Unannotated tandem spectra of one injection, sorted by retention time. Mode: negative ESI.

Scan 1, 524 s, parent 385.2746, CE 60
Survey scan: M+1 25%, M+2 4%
60.0756;81
70.8981;80
99.9233;84
122.0353;100

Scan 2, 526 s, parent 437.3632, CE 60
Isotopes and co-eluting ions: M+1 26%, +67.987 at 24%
73.0282;100
119.9350;9
246.0952;10
296.1909;9
415.8245;11

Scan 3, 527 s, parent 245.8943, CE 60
61.9869;100
88.5599;3
92.3415;4
99.9245;2
108.9333;3
109.2486;3
120.4005;2
177.5844;3

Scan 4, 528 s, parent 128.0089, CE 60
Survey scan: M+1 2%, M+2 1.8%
66.7057;90
68.9339;88
73.2690;88
76.3415;100
89.1336;91

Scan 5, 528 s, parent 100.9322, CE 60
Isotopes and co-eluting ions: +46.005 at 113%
61.9868;11
100.9320;100

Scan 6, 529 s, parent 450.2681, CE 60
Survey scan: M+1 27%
63.9609;100
73.9814;12
75.0266;11
78.9581;12
83.8891;13
99.9847;48
273.2693;13
441.8232;14

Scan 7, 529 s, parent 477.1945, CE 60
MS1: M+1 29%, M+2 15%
96.9588;15
99.9240;100
115.9187;16
116.9273;51
126.1026;14
139.1152;15
188.0563;15
267.3184;13
380.7337;15
426.9622;14

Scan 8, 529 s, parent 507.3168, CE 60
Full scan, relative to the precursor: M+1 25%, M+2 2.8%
62.2997;20
90.5082;20
92.3409;100
92.3460;24
96.9589;35
105.7283;21
137.8029;20
139.7229;24
220.7614;24

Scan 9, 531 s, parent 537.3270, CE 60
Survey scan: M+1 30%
61.9868;61
79.9556;88
95.9508;72
96.9586;100
99.9243;45
126.8898;41
221.9160;39
225.9547;50
523.7709;51

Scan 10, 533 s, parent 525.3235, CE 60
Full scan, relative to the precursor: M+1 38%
61.9868;59
79.9559;100
80.9635;13
96.9583;16
360.3616;9

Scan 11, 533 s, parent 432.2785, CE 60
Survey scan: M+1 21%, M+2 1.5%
107.0155;100
116.1065;47
119.0355;54
286.3397;57
289.9395;58
367.3190;54

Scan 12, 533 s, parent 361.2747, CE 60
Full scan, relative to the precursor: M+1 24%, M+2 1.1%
57.9554;72
81.0331;100
174.8401;96
184.9584;92
263.7688;80

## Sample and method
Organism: Rattus norvegicus
Acquired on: Thermo Q Exactive Orbitrap
Preparation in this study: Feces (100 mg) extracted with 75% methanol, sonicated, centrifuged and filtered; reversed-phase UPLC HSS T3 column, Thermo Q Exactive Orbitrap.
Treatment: Rhododendron molle extract
Time: 2 weeks
Material: feces
Dose: 0.315 g/kg body weight
Health: CCl4-induced liver fibrosis
Study: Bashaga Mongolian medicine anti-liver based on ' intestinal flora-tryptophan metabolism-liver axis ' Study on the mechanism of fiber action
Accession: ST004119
